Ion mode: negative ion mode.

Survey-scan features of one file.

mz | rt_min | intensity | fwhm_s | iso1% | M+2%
159.893 | 10.68 | 3.2e1 | 60 | - | -
502.288 | 10.68 | 2.9e1 | 7 | - | -
115.921 | 10.71 | 4.7e1 | 43 | - | -
100.934 | 10.82 | 2.9e1 | 28 | - | -
164.895 | 11.10 | 3.1e1 | 24 | - | -
162.892 | 11.12 | 4.8e1 | 49 | - | -
476.276 | 11.17 | 3.3e1 | 9 | - | -
504.306 | 11.21 | 2.9e1 | 9 | - | -
564.329 | 11.22 | 5.0e1 | 11 | - | -
100.968 | 11.41 | 9.1e1 | 602 | - | -
564.335 | 11.46 | 6.0e1 | 8 | - | -
200.892 | 11.73 | 4.3e1 | 74 | - | -
505.257 | 11.77 | 5.8e1 | 11 | 30 | -
265.147 | 11.82 | 7.4e1 | 22 | - | -
452.278 | 12.06 | 3.5e1 | 7 | - | -
540.330 | 12.11 | 5.7e1 | 9 | - | -
480.307 | 12.12 | 3.1e1 | 7 | - | -
200.890 | 12.18 | 5.0e1 | 23 | - | -
160.892 | 12.19 | 3.0e1 | 74 | - | -
162.894 | 12.26 | 4.0e1 | 40 | - | -
200.894 | 12.33 | 3.6e1 | 15 | - | -
162.891 | 12.38 | 3.4e1 | 21 | - | -
100.933 | 12.43 | 3.1e1 | 66 | - | -
485.286 | 12.46 | 5.5e1 | 11 | - | -
445.234 | 12.58 | 5.7e2 | 14 | 28 | 5
419.182 | 12.58 | 4.5e1 | 11 | - | -
547.159 | 12.60 | 5.0e1 | 14 | - | -
277.217 | 12.63 | 8.3e1 | 11 | 21 | -
122.970 | 12.69 | 3.1e1 | 54 | - | -
485.281 | 12.70 | 9.3e1 | 29 | 39 | -
162.893 | 12.75 | 3.5e1 | 63 | - | -
311.171 | 13.06 | 3.1e1 | 23 | - | -
200.893 | 13.25 | 5.1e1 | 81 | - | -
159.891 | 13.28 | 3.1e1 | 56 | - | -
481.254 | 13.33 | 3.2e1 | 17 | 38 | -
309.170 | 13.52 | 3.9e1 | 17 | - | -
100.934 | 13.64 | 3.4e1 | 74 | - | -
162.894 | 13.76 | 3.0e1 | 14 | - | -
200.891 | 14.10 | 4.0e1 | 19 | - | -
200.892 | 14.32 | 4.4e1 | 24 | - | -
483.271 | 14.34 | 3.0e1 | 14 | - | -
655.414 | 14.51 | 3.6e1 | 9 | - | -
655.425 | 14.54 | 4.1e1 | 7 | - | -
447.251 | 14.76 | 4.4e2 | 24 | 26 | 7
200.889 | 14.76 | 4.3e1 | 8 | - | -
279.233 | 14.81 | 5.6e1 | 32 | - | -
353.201 | 14.83 | 2.9e1 | 6 | - | -
353.196 | 15.00 | 3.7e1 | 12 | - | -
485.280 | 15.03 | 3.1e1 | 41 | - | -
160.893 | 15.15 | 4.3e1 | 23 | - | -
485.275 | 15.15 | 2.9e1 | 6 | 34 | -
161.893 | 15.22 | 3.3e1 | 46 | - | -
353.201 | 15.22 | 2.9e1 | 10 | - | -
144.890 | 15.25 | 3.2e1 | 17 | - | -
457.320 | 15.30 | 3.0e1 | 7 | - | -
146.899 | 15.39 | 3.3e1 | 40 | - | -
713.180 | 15.41 | 3.7e1 | 11 | - | -
158.892 | 15.42 | 3.7e1 | 21 | - | -
116.926 | 15.44 | 2.3e2 | 165 | - | -
160.893 | 15.44 | 4.8e1 | 21 | - | -
156.895 | 15.44 | 3.9e1 | 53 | - | -
164.895 | 15.47 | 3.6e1 | 43 | - | -
325.186 | 15.49 | 3.2e1 | 7 | - | -
144.895 | 15.51 | 3.3e1 | 5 | - | -
159.893 | 15.53 | 3.7e1 | 67 | - | -
162.893 | 15.56 | 6.1e1 | 52 | - | -
925.228 | 15.56 | 3.8e1 | 79 | - | -
926.232 | 15.61 | 2.9e1 | 37 | - | -
160.892 | 15.68 | 4.5e1 | 33 | - | -
325.187 | 15.68 | 3.7e1 | 11 | - | -
162.893 | 15.73 | 5.4e1 | 30 | - | -
117.927 | 15.80 | 4.5e1 | 96 | - | -
325.183 | 15.81 | 2.9e1 | 4 | - | -
713.188 | 16.04 | 3.5e1 | 27 | - | -
159.892 | 16.05 | 3.2e1 | 23 | - | -
925.228 | 16.17 | 3.8e1 | 79 | - | -
325.184 | 16.19 | 3.0e1 | 32 | - | -
199.849 | 16.22 | 4.1e1 | 22 | - | -
115.919 | 16.38 | 3.6e2 | 154 | - | -
925.240 | 16.39 | 2.9e1 | 9 | - | -
113.928 | 16.48 | 3.7e1 | 40 | - | -
383.708 | 16.55 | 5.1e1 | 26 | - | -
199.851 | 16.56 | 6.4e1 | 78 | - | -
201.858 | 16.70 | 3.1e1 | 32 | - | -
117.924 | 16.72 | 4.1e1 | 40 | - | -
182.991 | 16.75 | 3.2e1 | 8 | - | -
720.441 | 16.97 | 3.3e1 | 3 | - | -
397.228 | 17.06 | 3.2e1 | 28 | - | -
117.924 | 17.07 | 4.4e1 | 42 | - | -
113.927 | 17.07 | 3.5e1 | 36 | - | -
101.934 | 17.07 | 3.4e1 | 109 | - | -
100.933 | 17.09 | 1.7e2 | 131 | - | -
200.857 | 17.11 | 1.1e2 | 86 | - | -
925.236 | 17.16 | 3.4e1 | 14 | 71 | -
293.180 | 17.19 | 6.3e1 | 16 | - | -
383.706 | 17.19 | 4.6e1 | 39 | 38 | -
201.858 | 17.21 | 3.2e1 | 23 | - | -
293.178 | 17.35 | 1.0e2 | 20 | - | -
182.988 | 17.35 | 3.3e1 | 58 | - | -
485.284 | 17.41 | 3.2e1 | 26 | - | -
